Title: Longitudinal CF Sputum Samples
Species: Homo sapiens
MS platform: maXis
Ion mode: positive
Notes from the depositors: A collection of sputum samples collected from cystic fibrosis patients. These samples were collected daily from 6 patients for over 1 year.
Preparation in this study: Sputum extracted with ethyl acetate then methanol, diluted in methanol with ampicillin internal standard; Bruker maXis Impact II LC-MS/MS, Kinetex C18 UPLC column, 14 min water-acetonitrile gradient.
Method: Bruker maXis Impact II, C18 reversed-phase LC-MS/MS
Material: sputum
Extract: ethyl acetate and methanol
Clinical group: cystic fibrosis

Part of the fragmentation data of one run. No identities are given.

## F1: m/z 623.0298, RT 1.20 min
393.975 22; 413.978 19; 415.981 26; 475.988 21; 477.989 82; 540.006 100; 558.018 41; 623.037 48

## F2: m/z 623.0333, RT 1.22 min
353.956 22; 475.994 34; 540.011 100; 558.020 70; 623.032 80

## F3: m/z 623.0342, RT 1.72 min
351.961 38; 393.970 38; 455.993 51; 477.988 77; 540.005 100; 558.013 39; 623.028 74

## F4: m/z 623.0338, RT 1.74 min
290.926 42; 393.971 67; 475.993 32; 477.990 79; 540.011 100; 558.014 57; 623.026 59

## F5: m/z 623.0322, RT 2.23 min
415.982 30; 455.986 46; 475.994 52; 477.995 48; 540.002 63; 558.015 66; 623.036 100

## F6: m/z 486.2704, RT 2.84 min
70.060 55; 98.056 30; 126.050 35; 127.057 5; 127.084 94; 129.099 43; 147.074 10; 155.080 100; 156.081 11; 167.116 13; 186.123 32; 195.110 14; 196.114 7; 244.130 78; 245.132 11; 252.137 19; 283.177 54; 284.176 9; 360.709 10; 361.203 5; 372.223 6; 380.229 54; 381.232 16; 409.231 10; 477.279 20

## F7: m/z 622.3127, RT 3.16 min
393.979 42; 475.995 43; 540.008 100; 558.022 79

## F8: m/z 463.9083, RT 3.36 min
70.060 79; 72.076 17; 83.055 7; 84.039 33; 84.076 20; 86.092 35; 87.051 9; 102.050 17; 110.067 100; 111.070 9; 112.085 11; 115.082 10; 120.078 21; 129.101 40; 136.072 21; 144.066 9; 169.097 9; 199.110 11; 201.121 13; 215.138 35; 216.093 10; 221.101 13; 227.102 17; 252.127 8; 253.166 31; 267.115 7; 270.189 9; 454.242 10

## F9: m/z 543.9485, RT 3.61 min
70.060 29; 84.040 27; 101.067 20; 110.067 22; 115.082 14; 146.058 22; 159.091 25; 183.148 12; 188.068 100; 189.074 14; 205.095 20; 226.119 11; 255.109 25; 311.178 12; 325.202 11; 344.685 12; 353.202 14; 367.200 26; 406.205 11; 415.725 11; 457.249 10; 465.757 15; 466.257 10; 471.241 14; 472.759 14; 479.752 12; 530.278 23; 530.773 14

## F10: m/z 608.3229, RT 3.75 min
70.061 9; 84.040 16; 84.074 18; 86.092 23; 129.099 25; 130.047 49; 147.075 47; 157.096 11; 159.090 100; 160.093 15; 169.135 16; 170.044 10; 173.127 58; 187.084 10; 199.071 13; 201.120 19; 217.079 40; 234.109 76; 235.112 11; 254.113 18; 272.124 20; 284.161 18; 298.153 33; 299.162 10; 315.183 44; 387.204 18; 430.237 13; 468.240 12

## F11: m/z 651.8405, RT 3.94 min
70.060 14; 84.076 55; 86.092 16; 120.078 7; 129.099 100; 147.107 6; 159.074 7; 173.127 58; 174.129 10; 185.092 8; 187.070 15; 200.135 13; 201.122 19; 213.086 18; 213.124 6; 226.119 6; 228.132 7; 229.115 6; 240.130 14; 258.107 10; 261.157 11; 271.178 6; 342.132 9; 386.208 7; 457.239 7; 470.225 8; 569.295 7; 586.323 8

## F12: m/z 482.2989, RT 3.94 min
70.060 20; 116.067 25; 120.075 6; 143.114 39; 169.131 100; 170.135 10; 197.127 54; 198.131 5; 215.134 5; 268.166 42; 269.171 8; 312.190 22; 339.240 7

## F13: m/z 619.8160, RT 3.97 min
70.060 21; 84.039 18; 84.076 33; 86.093 16; 102.049 11; 120.080 17; 129.098 100; 133.058 26; 173.128 56; 185.091 10; 187.069 10; 200.138 20; 201.122 23; 213.086 18; 227.069 11; 228.133 9; 240.131 14; 258.111 13; 329.153 12; 342.130 12; 386.210 20; 457.240 9; 470.225 10; 471.295 10; 477.991 12; 540.006 20; 558.014 11; 586.319 15

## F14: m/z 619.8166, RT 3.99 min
70.059 15; 84.076 33; 86.092 18; 87.051 10; 102.050 7; 120.077 18; 129.099 100; 130.102 8; 133.058 37; 173.127 61; 174.131 8; 185.091 10; 187.070 13; 200.137 14; 201.122 26; 213.086 19; 227.065 14; 228.138 7; 240.134 22; 244.093 7; 258.109 14; 315.165 7; 342.129 19; 386.206 12; 457.243 13; 470.224 13; 471.296 7; 586.324 11

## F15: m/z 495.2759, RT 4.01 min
70.059 17; 72.076 14; 86.092 31; 106.046 7; 112.082 8; 113.066 9; 115.084 8; 120.077 15; 128.106 7; 157.088 7; 173.127 100; 174.127 8; 185.107 10; 194.130 7; 198.112 10; 201.122 13; 217.133 7; 237.132 35; 254.163 53; 255.161 7; 259.158 16; 267.126 7; 356.207 7; 373.236 14; 384.203 19; 401.232 14; 454.279 21; 481.256 7

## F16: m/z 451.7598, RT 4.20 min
70.060 17; 72.076 7; 86.091 35; 87.051 6; 112.084 4; 113.068 11; 115.082 4; 118.082 5; 120.077 11; 128.104 10; 173.126 100; 174.131 12; 185.100 24; 194.128 8; 195.112 15; 201.120 5; 212.141 6; 237.134 35; 245.131 6; 254.161 49; 259.160 11; 287.147 4; 302.172 14; 332.172 5; 373.236 20; 384.203 14; 401.230 16; 402.232 7

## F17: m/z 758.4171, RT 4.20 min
70.060 8; 72.076 6; 84.076 4; 86.091 12; 129.098 4; 173.089 8; 185.166 5; 187.106 100; 188.108 8; 189.112 4; 201.089 11; 230.151 8; 244.130 4; 288.155 18; 296.196 3; 357.140 5; 458.263 3; 460.231 3; 494.765 4; 527.326 5; 532.313 10; 628.365 5; 642.383 3

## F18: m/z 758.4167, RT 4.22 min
70.061 12; 72.079 3; 84.075 5; 86.091 11; 129.102 5; 173.091 9; 183.148 3; 187.107 100; 188.108 11; 201.082 11; 215.140 3; 270.110 3; 270.145 4; 288.154 12; 300.158 5; 302.176 3; 339.133 3; 345.179 3; 357.142 5; 389.206 2; 399.228 3; 416.217 3; 428.252 4; 470.214 3; 527.328 4; 529.288 4; 571.278 3; 589.280 3

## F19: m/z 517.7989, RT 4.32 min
84.040 27; 84.076 35; 86.091 19; 90.050 16; 102.051 34; 103.051 7; 120.078 98; 121.083 12; 129.098 45; 141.101 10; 155.078 13; 173.127 100; 174.130 12; 177.101 21; 182.129 8; 185.127 10; 186.127 11; 201.085 51; 201.121 42; 205.096 7; 228.134 12; 228.168 10; 231.147 8; 242.151 9; 249.124 7; 300.190 8; 370.243 16; 499.325 11

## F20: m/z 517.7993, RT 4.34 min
72.075 7; 84.040 42; 84.075 26; 86.092 21; 90.049 11; 102.051 25; 103.050 8; 120.078 91; 129.100 47; 130.046 6; 157.129 7; 173.128 100; 174.126 8; 177.100 11; 185.125 14; 201.087 60; 201.123 46; 202.090 8; 219.096 9; 228.135 11; 228.171 8; 231.148 11; 242.148 9; 300.196 9; 361.220 7; 370.251 12; 481.316 8; 499.322 21

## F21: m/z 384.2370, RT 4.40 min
272.168 3; 309.206 12; 327.217 4; 384.237 100

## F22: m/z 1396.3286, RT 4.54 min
138.053 12; 168.064 13; 186.077 16; 204.086 52; 205.086 10; 274.092 100; 275.095 10; 292.102 90; 293.104 5; 366.141 47; 367.148 8; 368.151 6; 454.158 13; 512.197 15; 569.214 6; 657.234 46; 658.228 10; 659.246 8; 803.298 24; 804.291 7; 1363.736 5

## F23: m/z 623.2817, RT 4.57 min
309.162 10; 368.187 9; 413.142 9; 475.987 9; 480.228 17; 526.232 27; 540.001 20; 558.017 16; 623.278 100

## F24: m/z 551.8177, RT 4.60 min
70.059 18; 72.075 16; 86.092 46; 87.051 8; 115.084 9; 132.098 38; 173.126 100; 174.131 12; 185.091 10; 194.123 8; 195.113 6; 201.121 9; 202.123 6; 209.138 8; 212.137 12; 219.134 25; 220.135 6; 237.134 24; 254.160 32; 314.148 7; 373.241 8; 384.200 22; 385.209 11; 401.228 13; 402.230 6; 454.278 17; 455.280 7; 502.299 6

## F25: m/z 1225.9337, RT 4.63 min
96.038 5; 126.052 8; 138.052 11; 144.062 9; 167.032 6; 168.062 10; 186.074 31; 197.043 9; 204.086 50; 205.091 6; 234.110 19; 256.078 10; 274.093 100; 275.097 15; 292.102 44; 366.139 6; 367.115 4; 430.227 9; 495.183 16; 496.184 8; 558.305 4; 715.369 8; 843.450 5

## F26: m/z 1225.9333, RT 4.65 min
126.051 12; 138.050 3; 144.065 5; 147.076 3; 167.031 10; 168.063 6; 186.076 19; 197.044 10; 204.086 53; 205.087 3; 234.108 15; 256.081 7; 274.091 100; 275.097 15; 292.103 37; 293.102 7; 294.104 3; 315.181 3; 366.143 7; 430.230 5; 495.178 17; 496.187 4; 657.229 4; 658.233 4; 715.360 5; 716.368 4; 1016.549 3; 1115.595 4

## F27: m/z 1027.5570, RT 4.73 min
86.093 7; 234.109 7; 425.243 5; 678.398 4; 1027.554 100

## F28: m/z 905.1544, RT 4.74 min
70.060 16; 86.092 28; 129.099 23; 130.047 28; 147.074 43; 159.089 26; 169.095 20; 173.089 16; 201.086 25; 217.081 29; 234.108 100; 238.118 28; 256.129 38; 284.161 15; 298.155 18; 315.181 21; 341.219 17; 351.203 17; 357.143 16; 369.216 25; 430.231 38; 468.247 15; 555.292 14; 683.393 16; 701.348 34; 829.443 16; 832.410 15; 903.444 16

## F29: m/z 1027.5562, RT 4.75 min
173.090 4; 234.105 6; 237.137 4; 238.136 6; 384.206 5; 586.294 5; 678.400 5; 1027.558 100

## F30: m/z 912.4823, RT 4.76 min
86.092 22; 129.099 20; 130.046 15; 147.075 30; 159.091 14; 169.097 15; 171.109 9; 173.089 24; 201.085 17; 216.098 9; 217.081 17; 234.108 100; 238.119 17; 256.126 21; 315.184 16; 351.205 9; 357.143 12; 369.216 22; 430.231 34; 527.298 14; 529.303 9; 555.299 13; 628.363 13; 665.372 9; 683.392 10; 715.366 19; 843.453 11; 903.443 19
